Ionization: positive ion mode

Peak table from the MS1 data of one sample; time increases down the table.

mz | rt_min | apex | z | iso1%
112.961 | 13.81 | 1.1e1 | - | -
760.583 | 13.82 | 1.3e1 | - | -
280.263 | 13.84 | 4.3e1 | - | -
108.515 | 13.84 | 1.8e1 | - | -
250.858 | 13.84 | 1.6e1 | - | -
496.405 | 13.84 | 1.0e1 | - | -
295.887 | 13.84 | 9.3e0 | - | -
715.181 | 13.86 | 1.0e1 | - | -
761.581 | 13.86 | 1.0e1 | - | -
392.277 | 13.86 | 8.1e0 | - | -
241.885 | 13.88 | 2.4e1 | - | -
171.147 | 13.88 | 1.4e1 | - | -
717.551 | 13.88 | 1.0e1 | - | -
223.989 | 13.89 | 2.8e1 | - | -
142.990 | 13.89 | 2.4e1 | - | -
183.962 | 13.89 | 1.4e1 | - | -
112.516 | 13.89 | 1.2e1 | - | -
110.013 | 13.89 | 1.0e1 | - | -
284.909 | 13.91 | 1.9e1 | - | -
730.583 | 13.91 | 1.4e1 | - | -
184.922 | 13.91 | 1.2e1 | - | -
111.971 | 13.93 | 8.1e0 | - | -
178.983 | 13.93 | 6.1e0 | - | -
746.555 | 13.94 | 3.5e1 | - | -
245.876 | 13.94 | 3.1e1 | - | -
641.467 | 13.94 | 1.3e1 | - | -
133.929 | 13.94 | 1.1e1 | - | -
440.353 | 13.94 | 8.1e0 | - | -
126.964 | 13.94 | 5.1e0 | - | -
187.925 | 13.96 | 1.9e1 | - | -
244.884 | 13.96 | 1.7e1 | - | -
642.496 | 13.96 | 1.4e1 | - | -
267.266 | 13.96 | 1.0e1 | - | -
629.517 | 13.96 | 8.6e0 | - | -
428.336 | 13.96 | 6.1e0 | - | -
101.231 | 13.96 | 6.1e0 | - | -
186.979 | 13.98 | 3.6e1 | - | -
172.989 | 13.98 | 1.1e1 | - | -
731.561 | 13.98 | 6.1e0 | - | -
279.151 | 13.98 | 5.1e0 | - | -
408.362 | 13.99 | 1.3e1 | - | -
584.473 | 13.99 | 1.2e1 | - | -
181.924 | 13.99 | 1.0e1 | - | -
391.817 | 13.99 | 1.0e1 | - | -
102.007 | 13.99 | 9.1e0 | - | -
641.478 | 14.01 | 2.0e1 | - | -
597.447 | 14.01 | 1.6e1 | - | -
791.597 | 14.01 | 1.4e1 | - | -
106.910 | 14.01 | 1.2e1 | - | -
313.905 | 14.01 | 1.2e1 | - | -
118.959 | 14.03 | 6.9e0 | - | -
615.480 | 14.05 | 3.5e1 | - | -
100.431 | 14.05 | 1.1e1 | - | -
550.429 | 14.05 | 9.1e0 | - | -
272.891 | 14.05 | 8.1e0 | - | -
245.881 | 14.06 | 3.0e1 | - | -
834.613 | 14.06 | 9.1e0 | - | -
485.108 | 14.08 | 3.2e1 | - | -
465.117 | 14.08 | 2.7e1 | - | -
483.407 | 14.08 | 2.0e1 | - | -
554.442 | 14.08 | 1.4e1 | - | -
497.423 | 14.08 | 9.1e0 | - | -
465.129 | 14.10 | 3.4e1 | - | -
438.377 | 14.10 | 2.3e1 | 1 | 35
281.051 | 14.10 | 2.2e1 | - | -
466.399 | 14.10 | 1.1e1 | - | -
185.924 | 14.10 | 9.1e0 | - | -
619.976 | 14.10 | 7.1e0 | - | -
496.166 | 14.11 | 3.6e1 | - | -
508.188 | 14.11 | 3.3e1 | - | -
527.436 | 14.11 | 2.4e1 | - | -
153.127 | 14.11 | 1.6e1 | - | -
176.954 | 14.11 | 5.4e0 | - | -
703.533 | 14.13 | 3.2e1 | - | -
429.086 | 14.13 | 2.7e1 | - | -
486.109 | 14.13 | 2.0e1 | - | -
422.376 | 14.13 | 1.5e1 | - | -
119.959 | 14.13 | 1.3e1 | - | -
133.971 | 14.15 | 3.3e1 | - | -
747.547 | 14.15 | 2.1e1 | - | -
408.368 | 14.15 | 1.8e1 | - | -
685.502 | 14.15 | 1.6e1 | - | -
100.448 | 14.15 | 1.0e1 | - | -
102.128 | 14.15 | 6.7e0 | - | -
672.523 | 14.16 | 1.9e1 | - | -
274.899 | 14.16 | 8.9e0 | - | -
279.158 | 14.16 | 8.1e0 | - | -
111.520 | 14.18 | 3.5e1 | - | -
113.016 | 14.18 | 2.2e1 | - | -
716.545 | 14.18 | 2.2e1 | - | -
352.314 | 14.18 | 1.6e1 | - | -
183.961 | 14.18 | 1.1e1 | - | -
141.958 | 14.20 | 3.7e1 | - | -
730.547 | 14.20 | 2.4e1 | - | -
554.433 | 14.20 | 1.3e1 | - | -
659.509 | 14.22 | 3.9e1 | - | -
186.981 | 14.22 | 2.6e1 | - | -
572.454 | 14.22 | 1.1e1 | - | -
112.968 | 14.22 | 1.0e1 | - | -
410.345 | 14.22 | 8.1e0 | - | -
391.281 | 14.23 | 2.0e1 | - | -
663.459 | 14.23 | 1.3e1 | - | -
154.970 | 14.23 | 9.1e0 | - | -
223.062 | 14.25 | 1.6e1 | - | -
642.506 | 14.25 | 1.1e1 | - | -
170.099 | 14.25 | 6.1e0 | - | -
302.891 | 14.25 | 6.1e0 | - | -
584.476 | 14.27 | 2.0e1 | - | -
597.459 | 14.27 | 1.7e1 | - | -
185.925 | 14.27 | 1.2e1 | - | -
106.905 | 14.27 | 1.2e1 | - | -
571.461 | 14.28 | 2.7e1 | - | -
137.965 | 14.30 | 1.3e1 | - | -
553.434 | 14.30 | 1.2e1 | - | -
108.903 | 14.30 | 9.1e0 | - | -
112.516 | 14.32 | 1.7e1 | - | -
703.524 | 14.32 | 1.4e1 | - | -
440.356 | 14.32 | 1.1e1 | - | -
146.957 | 14.32 | 8.2e0 | - | -
540.439 | 14.33 | 1.7e1 | - | -
112.965 | 14.33 | 8.1e0 | - | -
245.878 | 14.37 | 3.3e1 | - | -
509.400 | 14.37 | 1.9e1 | - | -
171.145 | 14.37 | 7.0e0 | - | -
466.399 | 14.39 | 2.4e1 | - | -
241.886 | 14.39 | 2.3e1 | - | -
443.334 | 14.39 | 1.2e1 | - | -
408.367 | 14.40 | 2.9e1 | - | -
658.505 | 14.42 | 3.9e1 | - | -
452.391 | 14.42 | 2.3e1 | - | -
100.953 | 14.42 | 1.5e1 | - | -
484.394 | 14.42 | 1.3e1 | - | -
128.030 | 14.42 | 1.2e1 | - | -
106.908 | 14.42 | 1.0e1 | - | -
174.957 | 14.42 | 9.7e0 | - | -
128.955 | 14.42 | 5.1e0 | - | -
438.377 | 14.44 | 2.9e1 | - | -
422.370 | 14.44 | 2.3e1 | - | -
659.518 | 14.44 | 1.9e1 | - | -
149.022 | 14.44 | 1.3e1 | - | -
570.445 | 14.45 | 3.1e1 | - | -
364.339 | 14.45 | 2.1e1 | - | -
183.960 | 14.45 | 1.4e1 | - | -
223.991 | 14.47 | 2.6e1 | - | -
656.284 | 14.47 | 1.0e1 | - | -
928.234 | 14.47 | 9.1e0 | - | -
102.127 | 14.47 | 8.1e0 | - | -
554.454 | 14.49 | 1.4e1 | - | -
396.327 | 14.49 | 7.1e0 | - | -
183.916 | 14.49 | 5.1e0 | - | -
391.281 | 14.50 | 2.3e1 | - | -
352.318 | 14.50 | 1.3e1 | - | -
628.488 | 14.50 | 1.2e1 | - | -
187.920 | 14.50 | 8.1e0 | - | -
338.336 | 14.52 | 1.9e1 | - | -
100.957 | 14.52 | 1.7e1 | - | -
527.419 | 14.52 | 1.3e1 | - | -
367.187 | 14.54 | 2.6e1 | - | -
281.050 | 14.54 | 2.4e1 | - | -
715.206 | 14.54 | 1.5e1 | - | -
422.382 | 14.54 | 1.1e1 | - | -
584.476 | 14.54 | 1.0e1 | - | -
181.926 | 14.54 | 8.3e0 | - | -
570.453 | 14.56 | 4.4e1 | - | -
512.421 | 14.56 | 8.1e0 | - | -
149.937 | 14.57 | 2.7e1 | - | -
297.079 | 14.57 | 1.8e1 | - | -
774.542 | 14.57 | 5.7e0 | - | -
139.988 | 14.59 | 3.2e1 | - | -
111.518 | 14.59 | 2.8e1 | - | -
496.426 | 14.59 | 1.7e1 | - | -
172.986 | 14.59 | 1.3e1 | - | -
284.903 | 14.59 | 1.3e1 | - | -
112.518 | 14.59 | 1.2e1 | - | -
252.856 | 14.59 | 1.0e1 | - | -
147.934 | 14.61 | 2.6e1 | - | -
540.443 | 14.61 | 1.8e1 | - | -
106.908 | 14.61 | 8.8e0 | - | -
223.987 | 14.62 | 2.3e1 | - | -
428.367 | 14.62 | 2.2e1 | - | -
128.031 | 14.62 | 1.1e1 | - | -
158.963 | 14.62 | 1.0e1 | - | -
615.484 | 14.64 | 1.4e1 | - | -
458.413 | 14.64 | 1.3e1 | - | -
286.900 | 14.64 | 1.0e1 | - | -
223.061 | 14.64 | 9.1e0 | - | -
181.922 | 14.64 | 6.1e0 | - | -
509.400 | 14.66 | 1.0e1 | - | -
102.010 | 14.66 | 9.1e0 | - | -
112.963 | 14.66 | 6.1e0 | - | -
482.404 | 14.67 | 3.1e1 | - | -
153.125 | 14.67 | 1.8e1 | - | -
449.363 | 14.67 | 9.1e0 | - | -
438.374 | 14.69 | 1.9e1 | - | -
465.360 | 14.69 | 1.2e1 | - | -
716.195 | 14.69 | 1.1e1 | - | -
124.963 | 14.69 | 6.8e0 | - | -
174.953 | 14.69 | 6.1e0 | - | -
672.533 | 14.71 | 1.0e1 | - | -
472.434 | 14.73 | 1.3e1 | - | -
